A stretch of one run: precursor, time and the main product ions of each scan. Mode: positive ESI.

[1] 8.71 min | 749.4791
{749.4781, 100%}
{184.0516, 88%}
{339.1824, 64%}
{747.4645, 33%}
{433.2640, 17%}
{340.1855, 13%}
{428.3674, 9%}
{359.2487, 9%}
{461.2238, 9%}
{434.2695, 8%}
{746.6022, 7%}
{431.2484, 6%}
{705.4839, 5%}
{185.0539, 5%}

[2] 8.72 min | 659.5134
{534.4856, 100%}
{516.4744, 83%}
{262.2376, 73%}
{535.4887, 43%}
{517.4767, 32%}
{355.1784, 18%}
{296.2454, 18%}
{263.2410, 14%}
{657.4421, 11%}
{536.4913, 8%}
{292.2505, 7%}
{498.4638, 7%}
{486.4622, 7%}
{350.2957, 7%}

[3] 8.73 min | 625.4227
{622.0287, 100%}
{623.0317, 24%}
{625.4226, 22%}
{540.0040, 13%}
{623.4083, 9%}
{339.1825, 9%}
{477.9851, 5%}
{558.0165, 4%}
{455.9852, 3%}
{393.9620, 3%}
{541.0077, 3%}
{475.9888, 3%}
{413.9712, 2%}
{415.9666, 2%}

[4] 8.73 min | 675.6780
{338.3310, 100%}
{321.3032, 28%}
{339.3338, 26%}
{303.2920, 20%}
{673.4447, 9%}
{149.1073, 7%}
{97.0694, 7%}
{135.0894, 7%}
{322.3069, 6%}
{128.0793, 5%}
{111.0869, 4%}
{163.1235, 4%}
{109.0710, 4%}
{114.0614, 4%}

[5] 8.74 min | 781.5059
{781.5053, 100%}
{184.0513, 27%}
{353.1977, 24%}
{779.5061, 18%}
{451.2767, 13%}
{525.2819, 6%}
{449.2620, 5%}
{354.2033, 5%}
{452.2779, 4%}
{196.0546, 3%}
{309.2285, 3%}
{778.6153, 2%}
{355.2103, 2%}
{527.2949, 2%}

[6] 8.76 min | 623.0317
{623.0315, 100%}
{540.0031, 75%}
{477.9841, 33%}
{558.0148, 25%}
{393.9627, 18%}
{339.1819, 17%}
{475.9915, 16%}
{455.9805, 14%}
{415.9657, 12%}
{413.9695, 11%}
{487.3720, 8%}
{331.9420, 7%}
{369.1956, 7%}
{541.0057, 7%}

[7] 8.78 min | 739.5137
{263.1465, 100%}
{739.5129, 81%}
{184.0519, 64%}
{679.4676, 34%}
{721.5028, 31%}
{537.3525, 27%}
{737.5026, 21%}
{483.2688, 18%}
{722.5067, 16%}
{264.1498, 16%}
{465.2574, 15%}
{680.4754, 13%}
{736.5052, 13%}
{538.3552, 12%}

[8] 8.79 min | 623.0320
{623.0319, 100%}
{540.0038, 81%}
{339.1819, 35%}
{477.9855, 31%}
{558.0152, 27%}
{393.9622, 19%}
{475.9887, 19%}
{455.9812, 17%}
{415.9653, 12%}
{413.9694, 12%}
{331.9426, 11%}
{541.0047, 8%}
{457.9774, 7%}
{340.1848, 6%}

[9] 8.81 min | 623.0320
{623.0320, 100%}
{540.0034, 76%}
{558.0159, 26%}
{477.9833, 26%}
{475.9882, 17%}
{393.9629, 17%}
{339.1828, 15%}
{455.9841, 14%}
{415.9653, 12%}
{413.9697, 10%}
{541.0057, 10%}
{331.9424, 9%}
{351.9493, 6%}
{457.9769, 5%}

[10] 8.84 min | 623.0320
{623.0317, 100%}
{540.0038, 77%}
{477.9844, 26%}
{558.0162, 25%}
{393.9628, 16%}
{455.9828, 14%}
{475.9885, 14%}
{413.9692, 12%}
{339.1825, 11%}
{415.9643, 9%}
{541.0068, 9%}
{331.9434, 8%}
{351.9514, 6%}
{457.9790, 5%}

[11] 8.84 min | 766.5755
{184.0513, 100%}
{625.5193, 16%}
{626.5225, 9%}
{766.5775, 7%}
{185.0551, 6%}
{339.2789, 3%}
{627.5280, 2%}
{763.5016, 2%}
{265.2368, 2%}
{764.5033, 2%}
{124.9725, 2%}
{86.0625, 1%}
{330.2684, 1%}

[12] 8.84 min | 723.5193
{723.5213, 100%}
{585.5223, 61%}
{313.2620, 56%}
{721.4999, 32%}
{467.2730, 25%}
{184.0512, 24%}
{586.5280, 17%}
{720.4794, 11%}
{314.2652, 11%}
{307.2114, 9%}
{233.1733, 8%}
{465.2525, 8%}
{468.2747, 8%}
{330.2703, 7%}

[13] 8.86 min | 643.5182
{518.4906, 100%}
{500.4793, 88%}
{262.2377, 54%}
{519.4941, 40%}
{501.4827, 36%}
{280.2499, 21%}
{263.2411, 11%}
{387.2068, 11%}
{502.4888, 9%}
{520.4993, 9%}
{641.4374, 5%}
{625.5057, 5%}
{281.2511, 4%}
{640.5198, 4%}

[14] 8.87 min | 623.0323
{623.0333, 100%}
{540.0038, 81%}
{477.9840, 32%}
{558.0162, 24%}
{475.9887, 18%}
{393.9634, 17%}
{455.9824, 15%}
{339.1830, 14%}
{413.9705, 13%}
{415.9643, 12%}
{331.9431, 10%}
{541.0089, 9%}
{457.9765, 6%}
{351.9488, 4%}

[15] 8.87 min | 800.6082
{184.0516, 100%}
{800.6085, 81%}
{527.2952, 67%}
{797.5367, 49%}
{798.5401, 30%}
{528.2989, 24%}
{104.0760, 13%}
{185.0542, 9%}
{529.3018, 6%}
{132.0744, 6%}
{467.2727, 5%}
{797.6238, 4%}
{798.6294, 4%}
{124.9714, 2%}

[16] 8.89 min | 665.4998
{665.4982, 100%}
{558.4841, 84%}
{540.4726, 78%}
{147.9875, 73%}
{538.5178, 60%}
{559.4865, 34%}
{541.4758, 33%}
{381.1959, 23%}
{539.5195, 22%}
{129.9747, 17%}
{300.2774, 17%}
{607.4108, 9%}
{321.1696, 8%}
{663.4546, 8%}

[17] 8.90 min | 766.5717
{184.0516, 100%}
{625.5190, 20%}
{626.5225, 9%}
{766.5795, 7%}
{185.0547, 5%}
{339.2784, 5%}
{763.4948, 3%}
{507.1653, 2%}
{493.2743, 2%}
{764.5020, 2%}
{124.9715, 2%}
{265.2393, 2%}
{627.5265, 2%}
{517.2773, 2%}

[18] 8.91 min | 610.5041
{610.5040, 100%}
{295.1770, 52%}
{193.1379, 20%}
{84.9942, 13%}
{296.1803, 10%}
{355.1776, 8%}
{165.1398, 7%}
{109.0708, 7%}
{257.2325, 5%}
{95.0532, 5%}
{151.1226, 4%}
{357.1930, 4%}
{239.2202, 4%}
{144.0751, 3%}

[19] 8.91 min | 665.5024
{665.4993, 100%}
{558.4837, 93%}
{147.9877, 84%}
{540.4736, 83%}
{538.5179, 51%}
{559.4868, 40%}
{541.4757, 33%}
{381.1954, 27%}
{539.5182, 19%}
{129.9747, 18%}
{663.4581, 16%}
{359.2093, 15%}
{300.2776, 12%}
{607.4128, 12%}

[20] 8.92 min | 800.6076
{800.6072, 100%}
{184.0514, 80%}
{527.2965, 21%}
{104.0757, 14%}
{797.5372, 12%}
{798.5366, 8%}
{185.0543, 8%}
{528.2983, 7%}
{132.0744, 7%}
{798.6300, 4%}
{797.6281, 4%}
{428.3676, 3%}
{178.0865, 2%}
{186.0567, 2%}

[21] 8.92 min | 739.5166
{739.5161, 100%}
{483.2672, 42%}
{184.0515, 23%}
{679.4694, 17%}
{737.5018, 16%}
{484.2702, 13%}
{680.4729, 8%}
{587.4644, 7%}
{146.9560, 5%}
{605.4167, 5%}
{533.4896, 5%}
{481.2489, 4%}
{555.4717, 4%}
{588.4684, 4%}

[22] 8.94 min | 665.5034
{665.4988, 100%}
{558.4833, 88%}
{540.4731, 87%}
{147.9877, 85%}
{538.5176, 47%}
{559.4868, 36%}
{541.4758, 35%}
{359.2093, 24%}
{663.4597, 22%}
{381.1957, 20%}
{607.4119, 16%}
{539.5206, 15%}
{129.9753, 13%}
{300.2770, 12%}

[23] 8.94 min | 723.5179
{723.5181, 100%}
{467.2709, 14%}
{721.5035, 13%}
{468.2765, 4%}
{184.0505, 4%}
{720.5796, 3%}
{720.4985, 3%}
{585.5232, 3%}
{721.5803, 3%}
{518.4886, 2%}
{586.5263, 2%}
{465.2592, 2%}
{658.5412, 2%}
{500.4816, 2%}

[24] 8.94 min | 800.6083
{800.6077, 100%}
{184.0515, 76%}
{104.0759, 18%}
{185.0540, 8%}
{527.2964, 7%}
{132.0745, 7%}
{797.5290, 6%}
{798.5361, 4%}
{428.3682, 4%}
{798.6301, 4%}
{797.6271, 4%}
{528.2991, 3%}
{472.3564, 2%}
{467.2731, 2%}

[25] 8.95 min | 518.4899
{500.4780, 100%}
{280.2495, 57%}
{501.4817, 43%}
{518.4894, 42%}
{262.2373, 21%}
{334.2996, 10%}
{95.0527, 8%}
{281.2526, 8%}
{256.2472, 8%}
{502.4867, 7%}
{119.0568, 6%}
{109.0715, 5%}
{97.0689, 5%}
{133.0745, 5%}

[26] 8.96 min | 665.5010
{665.4976, 100%}
{558.4841, 85%}
{147.9880, 75%}
{540.4728, 74%}
{538.5173, 41%}
{541.4764, 33%}
{559.4871, 31%}
{539.5217, 20%}
{381.1958, 19%}
{129.9756, 13%}
{607.4105, 12%}
{300.2775, 10%}
{321.1711, 9%}
{560.4934, 6%}

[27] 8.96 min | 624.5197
{622.0284, 100%}
{624.5195, 43%}
{540.0034, 12%}
{207.1545, 7%}
{262.2377, 5%}
{165.1401, 5%}
{477.9843, 4%}
{558.0137, 4%}
{622.5027, 4%}
{84.9943, 3%}
{475.9886, 3%}
{393.9630, 3%}
{455.9800, 3%}
{189.1424, 3%}

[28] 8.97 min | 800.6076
{800.6075, 100%}
{184.0516, 79%}
{104.0757, 17%}
{185.0548, 9%}
{132.0742, 8%}
{797.5324, 5%}
{798.6354, 4%}
{428.3663, 4%}
{527.2961, 4%}
{797.6266, 4%}
{798.5430, 3%}
{124.9717, 2%}
{178.0846, 2%}
{186.0585, 2%}

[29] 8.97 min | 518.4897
{500.4790, 100%}
{280.2510, 50%}
{501.4828, 43%}
{518.4918, 43%}
{262.2370, 23%}
{281.2531, 13%}
{95.0529, 9%}
{334.2975, 8%}
{119.0568, 7%}
{263.2382, 6%}
{133.0746, 6%}
{109.0698, 5%}
{502.4848, 5%}
{97.0695, 5%}

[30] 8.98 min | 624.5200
{622.0288, 100%}
{624.5197, 47%}
{540.0033, 14%}
{207.1545, 6%}
{165.1407, 6%}
{477.9850, 5%}
{262.2371, 5%}
{84.9944, 5%}
{558.0139, 4%}
{189.1425, 3%}
{475.9887, 3%}
{393.9634, 3%}
{455.9822, 3%}
{622.5013, 2%}

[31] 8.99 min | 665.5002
{665.4984, 100%}
{558.4837, 92%}
{540.4728, 79%}
{147.9877, 76%}
{538.5167, 51%}
{559.4863, 36%}
{541.4763, 32%}
{381.1954, 22%}
{539.5203, 19%}
{129.9751, 15%}
{137.0331, 13%}
{300.2765, 11%}
{607.4095, 9%}
{321.1714, 8%}

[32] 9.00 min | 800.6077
{800.6080, 100%}
{184.0515, 97%}
{104.0758, 15%}
{185.0553, 9%}
{132.0740, 7%}
{527.2949, 7%}
{428.3686, 4%}
{797.6241, 4%}
{797.5422, 4%}
{528.2986, 3%}
{798.5374, 3%}
{798.6314, 3%}
{178.0853, 2%}
{186.0557, 2%}

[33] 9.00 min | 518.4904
{500.4791, 100%}
{280.2491, 56%}
{501.4823, 53%}
{518.4879, 46%}
{262.2366, 26%}
{281.2531, 13%}
{334.2995, 9%}
{119.0564, 9%}
{256.2479, 8%}
{502.4838, 8%}
{95.0529, 8%}
{109.0701, 7%}
{245.2105, 7%}
{133.0741, 6%}

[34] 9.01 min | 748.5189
{748.5187, 100%}
{684.5194, 34%}
{685.5225, 16%}
{624.4970, 9%}
{184.0514, 8%}
{446.2824, 5%}
{430.2864, 5%}
{688.4979, 5%}
{625.5007, 5%}
{686.5257, 4%}
{472.3724, 3%}
{689.5013, 2%}
{431.2915, 2%}
{370.2626, 1%}

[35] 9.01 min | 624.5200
{622.0288, 100%}
{624.5198, 56%}
{540.0031, 11%}
{207.1548, 7%}
{165.1402, 6%}
{477.9855, 5%}
{558.0146, 4%}
{84.9944, 4%}
{189.1433, 3%}
{393.9623, 3%}
{262.2383, 3%}
{109.0704, 3%}
{309.1947, 2%}
{475.9882, 2%}

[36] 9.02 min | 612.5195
{612.5199, 100%}
{610.5036, 37%}
{297.1928, 22%}
{84.9944, 20%}
{295.1771, 13%}
{195.1534, 6%}
{357.1940, 6%}
{177.1411, 6%}
{298.1961, 5%}
{257.2321, 5%}
{193.1385, 5%}
{267.1445, 4%}
{239.2204, 4%}
{144.0761, 4%}

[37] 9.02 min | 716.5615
{184.0516, 100%}
{262.2376, 85%}
{516.4742, 20%}
{263.2407, 17%}
{534.4857, 14%}
{280.2494, 10%}
{250.2368, 9%}
{517.4772, 8%}
{185.0547, 7%}
{272.2440, 6%}
{716.5621, 6%}
{696.5417, 5%}
{518.4883, 5%}
{535.4887, 5%}

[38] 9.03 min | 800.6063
{800.6082, 100%}
{184.0514, 83%}
{527.2959, 23%}
{104.0757, 17%}
{528.3002, 7%}
{132.0745, 7%}
{185.0551, 7%}
{797.6259, 4%}
{797.5331, 4%}
{736.5424, 4%}
{798.5383, 3%}
{798.6352, 3%}
{428.3677, 3%}
{86.0631, 2%}

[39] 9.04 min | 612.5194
{612.5190, 100%}
{610.5045, 27%}
{297.1929, 24%}
{84.9944, 22%}
{357.1938, 15%}
{295.1772, 8%}
{195.1537, 7%}
{177.1414, 6%}
{144.0757, 5%}
{298.1967, 5%}
{257.2321, 5%}
{239.2196, 4%}
{267.1437, 4%}
{193.1375, 3%}

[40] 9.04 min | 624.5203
{622.0288, 100%}
{624.5202, 56%}
{540.0037, 12%}
{207.1547, 7%}
{165.1403, 6%}
{477.9848, 5%}
{558.0147, 4%}
{189.1424, 4%}
{84.9944, 4%}
{455.9817, 3%}
{393.9621, 3%}
{309.1937, 3%}
{475.9879, 3%}
{413.9708, 2%}

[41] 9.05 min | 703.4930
{703.4926, 100%}
{701.4741, 30%}
{451.2754, 26%}
{397.1907, 11%}
{452.2785, 9%}
{449.2629, 7%}
{337.1666, 5%}
{398.1935, 3%}
{640.4909, 3%}
{399.2028, 3%}
{450.2627, 2%}
{400.3337, 2%}
{700.4957, 2%}
{137.0317, 2%}

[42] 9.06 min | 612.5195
{612.5192, 100%}
{297.1927, 23%}
{84.9944, 23%}
{610.5035, 19%}
{195.1537, 8%}
{357.1932, 7%}
{177.1410, 6%}
{295.1787, 6%}
{144.0759, 5%}
{298.1970, 5%}
{257.2323, 5%}
{239.2201, 4%}
{267.1443, 3%}
{609.4162, 3%}

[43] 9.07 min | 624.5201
{622.0286, 100%}
{624.5196, 52%}
{540.0026, 12%}
{207.1545, 7%}
{165.1401, 6%}
{477.9839, 5%}
{558.0150, 4%}
{84.9941, 4%}
{189.1424, 4%}
{393.9614, 3%}
{475.9889, 3%}
{455.9809, 3%}
{309.1924, 3%}
{109.0709, 3%}

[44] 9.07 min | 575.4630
{575.4625, 100%}
{573.4426, 25%}
{319.2123, 23%}
{573.3953, 20%}
{289.1630, 19%}
{325.2012, 17%}
{572.4458, 7%}
{573.4952, 7%}
{159.0941, 7%}
{317.1991, 6%}
{133.0740, 6%}
{320.2180, 6%}
{291.1799, 5%}
{145.0754, 4%}

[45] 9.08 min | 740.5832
{740.5843, 100%}
{184.0507, 33%}
{737.5309, 23%}
{679.4680, 18%}
{738.5377, 18%}
{293.2696, 13%}
{680.4710, 9%}
{399.2070, 9%}
{361.2616, 8%}
{146.9549, 6%}
{533.4893, 6%}
{137.0327, 4%}
{555.4719, 4%}
{481.2534, 4%}

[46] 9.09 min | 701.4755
{701.4749, 100%}
{397.1902, 41%}
{449.2616, 18%}
{699.4496, 12%}
{337.1646, 11%}
{353.1978, 9%}
{399.2040, 9%}
{398.1960, 8%}
{698.5348, 8%}
{699.5207, 8%}
{698.4715, 8%}
{377.1980, 7%}
{451.2755, 7%}
{137.0323, 7%}

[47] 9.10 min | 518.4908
{500.4794, 100%}
{280.2493, 41%}
{518.4929, 39%}
{501.4829, 36%}
{262.2359, 18%}
{109.0696, 12%}
{119.0540, 10%}
{516.3822, 9%}
{121.0723, 7%}
{263.2417, 7%}
{334.3015, 6%}
{249.1322, 6%}
{245.2094, 6%}
{133.0729, 6%}

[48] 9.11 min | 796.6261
{184.0513, 100%}
{104.0756, 15%}
{794.5588, 11%}
{796.6257, 6%}
{185.0547, 5%}
{132.0749, 5%}
{124.9722, 2%}
{525.2812, 2%}
{527.2968, 2%}
{793.5135, 2%}
{178.0848, 1%}
{86.0616, 1%}
{528.2994, 1%}

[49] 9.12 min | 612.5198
{612.5194, 100%}
{297.1929, 26%}
{84.9944, 22%}
{195.1538, 8%}
{610.5031, 8%}
{177.1412, 6%}
{355.1783, 6%}
{144.0760, 5%}
{298.1963, 4%}
{239.2197, 4%}
{257.2317, 4%}
{356.2699, 2%}
{95.0534, 2%}
{97.0687, 2%}

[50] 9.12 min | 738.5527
{260.2216, 100%}
{280.2491, 65%}
{558.4857, 38%}
{184.0512, 38%}
{243.1941, 36%}
{376.3116, 34%}
{540.4741, 30%}
{522.4643, 28%}
{679.4702, 24%}
{394.3236, 22%}
{278.2324, 21%}
{559.4922, 19%}
{261.2254, 18%}
{510.4622, 17%}

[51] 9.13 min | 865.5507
{307.2139, 100%}
{308.2172, 20%}
{469.2751, 19%}
{184.0516, 8%}
{470.2744, 6%}
{215.1612, 5%}
{135.0897, 5%}
{685.6128, 4%}
{233.1700, 3%}
{309.2201, 2%}
{93.0361, 2%}
{217.1763, 2%}
{149.1072, 2%}
{863.5643, 2%}

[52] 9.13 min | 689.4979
{689.4975, 100%}
{687.4808, 42%}
{438.2939, 37%}
{624.4967, 33%}
{629.4751, 27%}
{374.2948, 15%}
{625.4988, 14%}
{630.4780, 10%}
{439.2977, 8%}
{569.4544, 7%}
{350.2942, 6%}
{686.4772, 5%}
{627.4597, 5%}
{686.4486, 4%}

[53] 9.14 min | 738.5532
{260.2221, 100%}
{280.2492, 61%}
{558.4857, 41%}
{184.0514, 30%}
{540.4750, 30%}
{243.1935, 29%}
{376.3113, 27%}
{522.4638, 27%}
{278.2333, 24%}
{261.2249, 20%}
{510.4640, 18%}
{679.4711, 17%}
{394.3235, 17%}
{559.4915, 16%}

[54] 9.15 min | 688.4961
{688.4957, 100%}
{438.2950, 34%}
{624.4959, 27%}
{629.4769, 14%}
{374.2948, 13%}
{625.4993, 12%}
{439.2984, 9%}
{685.4463, 5%}
{630.4788, 5%}
{350.2956, 5%}
{368.3057, 5%}
{432.3062, 4%}
{569.4526, 4%}
{686.4528, 4%}

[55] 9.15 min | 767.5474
{767.5467, 100%}
{184.0517, 24%}
{511.3004, 11%}
{765.5298, 6%}
{625.5187, 5%}
{512.3039, 3%}
{626.5226, 2%}
{185.0552, 1%}
{507.1655, 1%}
{319.2122, 1%}
{513.3029, 1%}
{124.9724, 1%}
{764.5014, 1%}
{339.2784, 1%}

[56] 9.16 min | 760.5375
{760.5369, 100%}
{184.0519, 53%}
{757.5729, 17%}
{349.1903, 13%}
{758.5825, 9%}
{509.2818, 5%}
{350.1932, 3%}
{453.2919, 3%}
{507.1640, 3%}
{121.0729, 3%}
{175.0510, 3%}
{346.2633, 3%}
{211.8991, 3%}
{456.3952, 3%}

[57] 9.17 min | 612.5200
{612.5195, 100%}
{297.1926, 26%}
{84.9944, 21%}
{195.1540, 8%}
{177.1408, 7%}
{357.1938, 7%}
{298.1962, 6%}
{144.0755, 5%}
{257.2316, 5%}
{355.1780, 4%}
{239.2203, 4%}
{610.5045, 4%}
{356.2697, 2%}
{95.0536, 2%}

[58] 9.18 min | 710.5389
{710.5384, 100%}
{646.5386, 36%}
{647.5427, 16%}
{392.3062, 7%}
{408.3009, 5%}
{184.0515, 4%}
{648.5480, 4%}
{390.2900, 2%}
{361.2634, 2%}
{393.3091, 2%}
{454.2893, 2%}
{352.3114, 2%}
{409.3051, 1%}
{707.5099, 1%}

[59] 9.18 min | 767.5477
{767.5468, 100%}
{184.0513, 92%}
{765.5255, 25%}
{625.5204, 20%}
{511.3004, 15%}
{764.5195, 12%}
{626.5220, 8%}
{339.2764, 5%}
{507.1633, 4%}
{512.3035, 3%}
{185.0551, 3%}
{213.9140, 3%}
{627.5276, 2%}
{705.5057, 2%}

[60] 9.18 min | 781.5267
{781.5262, 100%}
{525.2796, 34%}
{184.0514, 15%}
{526.2831, 11%}
{465.2571, 8%}
{721.5052, 3%}
{466.2597, 2%}
{527.2851, 2%}
{779.5031, 2%}
{766.5775, 1%}
{722.5097, 1%}
{428.3666, 1%}
{185.0556, 1%}
{723.5143, 1%}

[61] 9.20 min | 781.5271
{781.5264, 100%}
{525.2795, 37%}
{184.0514, 19%}
{526.2819, 12%}
{465.2561, 9%}
{721.5054, 3%}
{466.2612, 3%}
{527.2867, 2%}
{779.5054, 2%}
{722.5063, 2%}
{766.5811, 1%}
{428.3663, 1%}
{185.0550, 1%}
{767.5782, 1%}

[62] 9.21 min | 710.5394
{710.5388, 100%}
{646.5392, 31%}
{647.5432, 13%}
{390.2909, 10%}
{454.2920, 6%}
{648.5474, 3%}
{184.0518, 2%}
{391.2936, 2%}
{708.5170, 2%}
{455.2944, 2%}
{276.2544, 1%}
{575.4979, 1%}
{392.3047, 1%}
{361.2636, 1%}

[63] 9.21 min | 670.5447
{350.2955, 100%}
{667.4343, 29%}
{414.2979, 27%}
{351.2989, 24%}
{668.4399, 20%}
{368.3069, 19%}
{108.0173, 19%}
{381.1957, 19%}
{607.4125, 10%}
{382.1987, 8%}
{432.3075, 8%}
{332.2844, 7%}
{321.1706, 7%}
{415.2987, 6%}

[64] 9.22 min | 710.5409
{710.5387, 100%}
{646.5394, 34%}
{647.5432, 17%}
{390.2909, 12%}
{454.2916, 9%}
{276.2550, 8%}
{391.2957, 3%}
{648.5490, 3%}
{184.0516, 3%}
{455.2940, 2%}
{708.5216, 2%}
{575.4995, 2%}
{277.2568, 2%}
{530.4902, 1%}

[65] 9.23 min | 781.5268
{781.5264, 100%}
{525.2799, 35%}
{184.0514, 21%}
{526.2835, 13%}
{465.2563, 9%}
{779.5098, 4%}
{466.2593, 3%}
{721.5035, 2%}
{527.2887, 2%}
{428.3679, 2%}
{766.5756, 1%}
{722.5076, 1%}
{185.0558, 1%}
{313.2626, 1%}

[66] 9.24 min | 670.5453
{667.4343, 100%}
{668.4380, 62%}
{381.1951, 56%}
{350.2956, 33%}
{321.1715, 31%}
{607.4134, 26%}
{382.1995, 16%}
{608.4161, 15%}
{309.2067, 11%}
{108.0175, 9%}
{351.2996, 8%}
{414.2957, 8%}
{609.4262, 8%}
{322.1741, 7%}

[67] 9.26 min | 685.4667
{685.4650, 100%}
{369.1950, 18%}
{350.2965, 14%}
{429.2184, 13%}
{624.4965, 8%}
{683.4408, 7%}
{625.4425, 6%}
{682.5959, 6%}
{414.2951, 6%}
{430.2234, 5%}
{370.2014, 4%}
{626.4445, 4%}
{682.5093, 4%}
{108.0184, 3%}

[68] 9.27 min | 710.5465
{710.5377, 100%}
{646.5392, 31%}
{184.0518, 21%}
{390.2900, 16%}
{276.2553, 13%}
{454.2923, 10%}
{647.5427, 10%}
{361.2637, 10%}
{708.5188, 9%}
{428.3680, 7%}
{707.5227, 5%}
{175.0519, 5%}
{403.2030, 4%}
{391.2930, 4%}

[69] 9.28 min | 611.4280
{355.1782, 100%}
{611.4279, 87%}
{356.1815, 23%}
{337.1668, 10%}
{311.1859, 6%}
{297.1923, 5%}
{593.4166, 5%}
{84.9942, 4%}
{357.1861, 3%}
{338.1694, 2%}
{195.1535, 2%}
{177.1415, 2%}
{594.4227, 1%}
{373.1895, 1%}

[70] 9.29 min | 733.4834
{733.4830, 100%}
{339.1829, 40%}
{184.0516, 11%}
{340.1852, 8%}
{414.2964, 7%}
{352.3111, 6%}
{432.2466, 5%}
{350.2984, 5%}
{428.3672, 5%}
{731.4995, 5%}
{730.5020, 5%}
{321.3057, 4%}
{416.3120, 4%}
{449.2588, 3%}

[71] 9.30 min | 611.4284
{355.1781, 100%}
{611.4280, 86%}
{356.1814, 24%}
{337.1664, 11%}
{297.1923, 8%}
{311.1862, 6%}
{250.2000, 6%}
{84.9944, 5%}
{593.4175, 4%}
{357.1876, 4%}
{314.2030, 4%}
{195.1539, 2%}
{177.1413, 2%}
{338.1703, 2%}

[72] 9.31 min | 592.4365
{592.4360, 100%}
{528.4365, 67%}
{336.1860, 33%}
{529.4394, 25%}
{272.1839, 22%}
{589.4757, 13%}
{337.1683, 11%}
{590.4807, 6%}
{274.2001, 5%}
{530.4420, 5%}
{273.1868, 4%}
{177.0900, 4%}
{195.0788, 4%}
{339.1826, 3%}

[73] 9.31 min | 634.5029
{389.2950, 100%}
{390.2971, 27%}
{631.4599, 23%}
{615.4614, 22%}
{149.0706, 20%}
{573.4442, 13%}
{632.4630, 12%}
{616.4637, 11%}
{297.1714, 11%}
{175.0890, 11%}
{269.1753, 11%}
{555.4366, 10%}
{377.2203, 9%}
{211.1295, 8%}

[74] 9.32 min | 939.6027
{939.6042, 100%}
{681.5827, 8%}
{774.5546, 7%}
{937.5984, 5%}
{775.5569, 4%}
{341.2929, 3%}
{416.1738, 2%}
{682.5940, 2%}
{645.2054, 2%}
{936.5958, 2%}
{877.5264, 2%}
{937.7438, 2%}
{481.2476, 1%}
{882.6257, 1%}

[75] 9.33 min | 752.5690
{280.2492, 100%}
{257.2106, 80%}
{554.4905, 68%}
{274.2381, 49%}
{572.5019, 40%}
{275.2238, 36%}
{555.4957, 30%}
{179.1570, 27%}
{376.3129, 26%}
{394.3228, 24%}
{536.4803, 20%}
{81.0355, 18%}
{281.2524, 18%}
{573.5068, 18%}

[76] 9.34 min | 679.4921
{679.4922, 100%}
{451.2769, 24%}
{677.4772, 11%}
{452.2802, 7%}
{676.4840, 6%}
{449.2603, 2%}
{616.4612, 1%}
{137.0335, 1%}
{453.2851, 1%}
{419.2332, 1%}
{420.2352, 1%}
{175.0532, 1%}
{543.4333, 1%}
{373.2278, 1%}

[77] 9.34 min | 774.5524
{774.5529, 100%}
{184.0513, 11%}
{346.2620, 2%}
{612.4958, 2%}
{771.5461, 1%}
{772.6283, 1%}
{772.5472, 1%}
{772.5050, 1%}
{185.0557, 1%}
{613.5052, 1%}
{428.3656, 1%}
{494.3088, 1%}

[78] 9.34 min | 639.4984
{518.4910, 100%}
{500.4789, 98%}
{262.2379, 65%}
{137.0327, 54%}
{280.2497, 24%}
{353.1977, 21%}
{385.1904, 20%}
{411.2829, 19%}
{501.4819, 14%}
{637.4365, 13%}
{519.4936, 12%}
{189.0692, 11%}
{177.0683, 11%}
{203.0868, 11%}

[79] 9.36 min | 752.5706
{280.2495, 100%}
{257.2107, 78%}
{554.4916, 61%}
{274.2386, 47%}
{572.5029, 37%}
{275.2238, 33%}
{376.3126, 32%}
{555.4952, 30%}
{394.3233, 24%}
{281.2526, 20%}
{536.4799, 19%}
{81.0353, 19%}
{179.1562, 19%}
{292.2503, 17%}

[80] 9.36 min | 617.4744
{617.4749, 100%}
{361.2253, 15%}
{557.4529, 12%}
{615.4570, 5%}
{558.4564, 5%}
{540.0056, 5%}
{614.4478, 4%}
{301.2011, 4%}
{362.2289, 3%}
{359.2101, 2%}
{477.9858, 1%}
{558.0142, 1%}
{358.1967, 1%}
{559.4562, 1%}

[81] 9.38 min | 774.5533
{774.5522, 100%}
{184.0514, 76%}
{772.6210, 5%}
{771.5499, 4%}
{185.0543, 4%}
{772.5330, 4%}
{518.4942, 4%}
{346.2599, 3%}
{262.2383, 2%}
{124.9716, 2%}
{500.4804, 2%}
{519.4940, 2%}
{613.4980, 2%}
{612.4962, 2%}

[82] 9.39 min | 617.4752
{617.4750, 100%}
{557.4521, 16%}
{361.2251, 9%}
{558.4556, 6%}
{615.4581, 3%}
{301.2014, 3%}
{540.0037, 3%}
{362.2295, 2%}
{614.4483, 2%}
{477.9852, 1%}
{559.4584, 1%}
{358.1981, 1%}
{558.0159, 1%}
{475.9875, 1%}

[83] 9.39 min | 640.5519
{500.4789, 100%}
{518.4905, 92%}
{262.2377, 68%}
{501.4823, 28%}
{280.2497, 25%}
{519.4951, 25%}
{353.1988, 23%}
{385.1926, 10%}
{263.2410, 9%}
{637.4384, 9%}
{243.1946, 9%}
{387.2054, 7%}
{161.1083, 7%}
{175.1264, 6%}

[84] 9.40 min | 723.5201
{723.5196, 100%}
{721.5074, 19%}
{467.2718, 17%}
{468.2769, 5%}
{469.3082, 4%}
{465.2577, 3%}
{605.4520, 3%}
{141.0251, 3%}
{449.2630, 2%}
{606.4569, 2%}
{184.0519, 2%}
{720.4954, 1%}
{470.3088, 1%}
{466.2581, 1%}

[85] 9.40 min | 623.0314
{623.0323, 100%}
{540.0035, 81%}
{477.9847, 29%}
{369.1946, 26%}
{558.0158, 25%}
{339.1833, 19%}
{393.9613, 17%}
{475.9907, 17%}
{619.4822, 15%}
{455.9808, 15%}
{621.4493, 11%}
{415.9666, 11%}
{620.4835, 11%}
{413.9701, 11%}

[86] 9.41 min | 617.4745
{617.4747, 100%}
{361.2253, 17%}
{615.4575, 17%}
{557.4520, 16%}
{359.2100, 12%}
{540.0043, 7%}
{301.2013, 6%}
{558.4557, 6%}
{362.2301, 4%}
{299.1854, 3%}
{360.2128, 3%}
{614.4450, 3%}
{477.9845, 2%}
{558.0134, 2%}

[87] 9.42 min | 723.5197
{723.5199, 100%}
{721.5197, 32%}
{467.2716, 11%}
{469.3075, 11%}
{465.2578, 4%}
{470.3127, 3%}
{468.2747, 3%}
{184.0512, 1%}
{720.5026, 1%}
{466.2612, 1%}
{605.4485, 1%}
{319.2128, 1%}
{141.0246, 1%}
{570.4588, 1%}

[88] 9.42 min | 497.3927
{497.3923, 100%}
{181.0266, 1%}
{495.3779, 1%}
{119.0553, 1%}

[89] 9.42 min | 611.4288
{359.2094, 100%}
{611.4278, 86%}
{355.1781, 76%}
{299.1843, 20%}
{297.1939, 19%}
{609.4310, 18%}
{356.1817, 17%}
{357.1920, 17%}
{84.9943, 12%}
{608.4327, 8%}
{360.2150, 7%}
{555.4406, 7%}
{337.1662, 7%}
{311.1856, 6%}

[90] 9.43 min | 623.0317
{623.0316, 100%}
{540.0042, 82%}
{477.9852, 32%}
{621.4476, 29%}
{558.0166, 25%}
{369.1949, 20%}
{475.9890, 17%}
{393.9637, 16%}
{455.9824, 15%}
{415.9660, 13%}
{413.9713, 10%}
{331.9437, 8%}
{541.0045, 7%}
{351.9512, 7%}

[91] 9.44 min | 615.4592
{359.2097, 100%}
{615.4589, 89%}
{360.2128, 23%}
{299.1855, 22%}
{613.4446, 9%}
{612.5186, 9%}
{361.2217, 6%}
{555.4362, 5%}
{613.5212, 5%}
{300.1893, 4%}
{557.4510, 3%}
{357.1931, 3%}
{612.4364, 2%}
{297.1917, 2%}

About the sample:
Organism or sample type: Sarcophyton glaucum
Instrument: maXis
Extract: dichloromethane-methanol (1:1)
Method: C18 reverse phase, ESI positive, maXis
Latitude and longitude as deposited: 7.27 N, 134.53 E
Material: soft coral tissue, dried
Genotype: clade F
Title: Sarcophyton coral samples from Palau
